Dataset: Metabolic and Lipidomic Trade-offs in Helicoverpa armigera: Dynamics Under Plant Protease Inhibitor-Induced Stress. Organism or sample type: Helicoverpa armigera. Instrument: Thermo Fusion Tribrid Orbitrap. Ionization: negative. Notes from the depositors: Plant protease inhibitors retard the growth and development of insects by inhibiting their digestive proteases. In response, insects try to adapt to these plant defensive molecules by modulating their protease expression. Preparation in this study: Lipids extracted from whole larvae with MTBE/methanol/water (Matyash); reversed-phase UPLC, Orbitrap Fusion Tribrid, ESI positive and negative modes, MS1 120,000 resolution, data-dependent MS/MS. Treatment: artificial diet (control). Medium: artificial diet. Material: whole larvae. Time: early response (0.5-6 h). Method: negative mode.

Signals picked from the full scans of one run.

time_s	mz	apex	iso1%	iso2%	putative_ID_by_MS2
713	756.5563	4.7e5	48	-	PE 37:2, C42H80NO8P [M-H]-
713	596.5271	3.4e5	-	-	C36H70NO5-
713	806.6090	1.3e5	29	-
713	816.6226	1.2e5	-	-
713	911.5733	1.2e5	50	-
713	765.5707	1.2e5	38	23
717	726.5475	1.0e7	45	27	C41H78NO7P [M-H]-
717	794.5337	6.4e5	48	12	C42H78NNaO9P-
717	729.5529	1.9e5	-	-
717	830.5447	1.0e5	-	-
718	787.5984	1.4e5	43	11	SM 37:2;O2, C42H83N2O6P [M+HCOO]-
720	830.5954	1.8e7	48	14	PC 36:2, C44H84NO8P [M+HCOO]-
720	898.5810	1.6e6	52	15	C46H86NNaO12P-
720	856.6089	7.8e5	48	14	PC 38:3, C46H86NO8P [M+HCOO]-
720	820.5672	1.9e5	45	-
720	773.4197	1.3e5	53	17
720	301.1666	1.1e5	10	-
720	727.4134	9.5e4	65	-
724	744.5570	5.6e6	45	11
724	728.5607	4.2e6	40	10
725	628.5541	5.0e5	41	9	C37H74NO6-
725	812.5449	4.3e5	48	13
727	752.5614	1.2e6	50	-	C43H79NO7P-
727	652.5540	7.7e5	45	8	C39H74NO6-
727	967.5721	1.4e5	-	-
727	598.5439	1.4e5	46	-
729	640.5539	3.7e5	41	-	C38H74NO6-
729	423.4219	1.2e5	26	-
731	610.5436	6.0e6	41	9	C37H72NO5-
731	715.5774	2.4e5	43	10
731	622.5432	1.1e5	45	-	C37H71NO3 [M+HCOO]-
731	818.6400	9.9e4	-	-
731	796.5870	9.2e4	49	-
732	770.5726	1.4e6	48	12
732	778.6178	2.5e5	29	-
734	740.5619	6.0e5	46	-
734	842.6370	1.6e5	-	-	C47H88NO11-
734	838.5579	1.3e5	48	14
737	600.5144	2.4e5	39	-
739	819.6252	8.8e5	50	-
739	818.5936	6.2e5	-	-
741	612.5576	1.5e6	39	8
741	758.5717	2.3e5	-	-
744	609.5589	4.3e5	28	6
746	728.5612	2.5e6	45	-
746	654.5691	1.5e6	44	8	C39H76NO6-
746	789.6140	8.0e5	49	12	SM 37:1;O2, C42H85N2O6P [M+HCOO]-
746	624.5583	7.9e5	43	8	C38H74NO5-
746	801.6141	7.2e5	49	-	C43H85N2O6P [M+HCOO]-
746	636.5584	6.5e5	41	10	C39H74NO5-
746	666.5690	5.2e5	45	10	C40H76NO6-
746	698.5954	4.8e5	42	-	C41H80NO7-
746	796.5490	3.4e5	48	-
746	819.5980	2.8e5	-	-
746	642.5691	2.8e5	40	10	C38H76NO6-
746	742.5773	2.7e5	42	-
746	966.5684	2.6e5	-	-
746	831.6213	2.5e5	52	-
746	644.5402	1.3e5	46	30
746	864.5360	1.2e5	49	-
746	887.6124	1.2e5	50	-
746	869.6014	1.2e5	48	-
746	759.5753	9.6e4	-	-
746	844.6530	8.5e4	50	-
746	1034.5558	8.3e4	-	-
751	754.5776	6.4e6	47	-	C43H81NO7P-
751	822.5644	1.1e6	49	-
751	730.5761	8.6e5	46	12	C41H82NO7P [M-H]-
751	798.5645	1.2e5	40	-
753	844.6082	3.5e5	52	13	PC 37:2, C45H86NO8P [M+HCOO]-
753	890.5513	3.3e5	50	-
753	958.5386	1.3e5	44	-
755	821.6408	1.9e5	52	14
757	656.5846	8.3e5	45	10	C39H78NO6-
757	626.5743	3.1e5	43	9	C38H76NO5-
757	646.5558	9.3e4	35	32
758	756.5911	3.5e6	45	-	C43H84NO7P [M-H]-
758	680.5845	7.7e5	46	-	C41H78NO6-
758	772.5872	4.9e5	49	12
758	892.5673	1.9e5	46	-
758	700.6116	8.5e4	44	14
758	670.5559	8.4e4	43	-
760	824.5803	5.4e5	46	-
760	668.5847	4.9e5	44	9	C40H78NO6-
760	712.6109	3.1e5	43	14	C42H82NO7-
760	957.7413	1.2e5	58	-
762	833.6362	2.0e5	58	-
764	638.5741	1.5e6	45	10
764	628.5450	1.2e5	49	31
766	806.5931	3.5e5	48	13
766	798.6034	1.7e5	50	13	PE 40:2, C45H86NO8P [M-H]-
767	832.6085	4.8e6	48	14
767	900.5957	9.5e5	49	14
767	845.6394	3.6e5	52	-
767	968.5833	2.9e5	51	18
767	816.6140	1.8e5	49	-	C44H86NO7P [M+HCOO]-
767	822.5812	8.2e4	52	-
769	1036.5709	1.2e5	59	20
771	803.6299	1.7e6	49	-	SM 38:1;O2, C43H87N2O6P [M+HCOO]-
771	871.6168	3.3e5	50	-	C45H89N2NaO10P-
773	640.5898	7.5e5	45	10	C39H78NO5-
773	670.6005	3.1e5	44	11	C40H80NO6-
773	749.5892	2.9e5	63	19
773	939.6045	1.3e5	52	-
773	716.5977	1.3e5	45	27
775	726.6266	1.1e6	48	12	C43H84NO7-
775	682.6002	6.9e5	45	8
775	884.6399	1.0e5	47	17	PC 40:3, C48H90NO8P [M+HCOO]-
775	672.5715	9.1e4	45	29
776	652.5895	2.2e5	38	10
776	664.5896	1.7e5	46	8	C41H78NO5-
776	637.5897	1.3e5	44	9	C39H77N2O4-
778	858.6237	9.6e5	54	15	PC 38:2, C46H88NO8P [M+HCOO]-
778	926.6114	1.7e5	57	18	C48H90NNaO12P-
778	933.7411	1.1e5	58	-
780	959.7565	1.9e5	63	-
782	758.6074	4.2e5	46	13
784	782.6078	2.0e5	46	-
785	654.6051	1.8e5	46	13	C40H80NO5-
787	684.6155	4.5e5	42	11	C41H82NO6-
787	805.6410	2.3e5	51	16	SM 38:0;O2, C43H89N2O6P [M+HCOO]-
787	728.6424	1.8e5	49	16
787	740.6417	1.7e5	41	10	C44H86NO7-
787	710.6312	1.6e5	46	12	C43H84NO6-
787	495.4786	1.3e5	42	-
787	674.5866	9.8e4	42	25
789	847.6551	2.8e5	52	-
791	666.6048	3.2e5	45	12	C41H80NO5-
794	846.6235	9.4e4	51	14
796	817.6448	1.4e5	52	-	SM 39:1;O2, C44H89N2O6P [M+HCOO]-
798	961.7718	1.0e5	61	21
798	935.7565	8.5e4	55	20
800	668.6207	2.5e5	46	12	C41H82NO5-
802	829.6448	1.3e5	51	-	SM 40:2;O2, C45H89N2O6P [M+HCOO]-
804	293.1760	5.1e5	19	2	C17H25O4-
805	520.9102	4.1e5	10	-
805	588.8978	3.1e5	12	-
805	724.8730	1.2e5	-	-
814	387.1145	1.1e5	18	-
819	656.8854	1.8e5	14	-
819	578.8691	1.6e5	11	31
819	646.8566	1.1e5	-	-
819	714.8442	8.3e4	-	-
823	831.6603	1.3e5	51	-
824	860.6389	2.5e5	50	15	PC 38:1, C46H90NO8P [M+HCOO]-
841	886.6546	1.3e5	50	16	PC 40:2, C48H92NO8P [M+HCOO]-
851	510.8814	2.0e5	9	31
851	238.9317	9.2e4	-	-
854	442.8940	2.3e5	8	29
854	374.9065	1.9e5	-	-
855	452.9228	5.5e5	-	-
855	384.9354	5.2e5	7	3
855	306.9191	1.8e5	6	34
856	248.9605	3.0e5	-	-
891	947.7743	1.0e5	61	24
904	975.8055	1.8e5	64	25
980	500.8534	1.5e5	9	-
985	432.8657	1.2e5	-	-
985	502.8504	1.0e5	-	-
990	570.8379	1.2e5	-	-
994	568.8411	1.7e5	-	-
997	772.8039	1.2e5	-	-
1005	376.9041	1.1e5	-	-
1012	374.9070	3.3e5	-	-
1012	238.9320	1.5e5	-	-
1012	638.8256	1.1e5	-	-
1014	704.8164	1.6e5	17	-
1014	444.8916	1.6e5	9	-
1022	510.8822	5.3e5	-	-
1026	306.9195	2.9e5	-	-
1028	636.8287	1.8e5	-	-
1030	706.8132	1.0e5	-	-
1035	442.8946	4.8e5	-	-
1039	512.8790	1.7e5	9	-
1042	308.9166	1.0e5	-	-
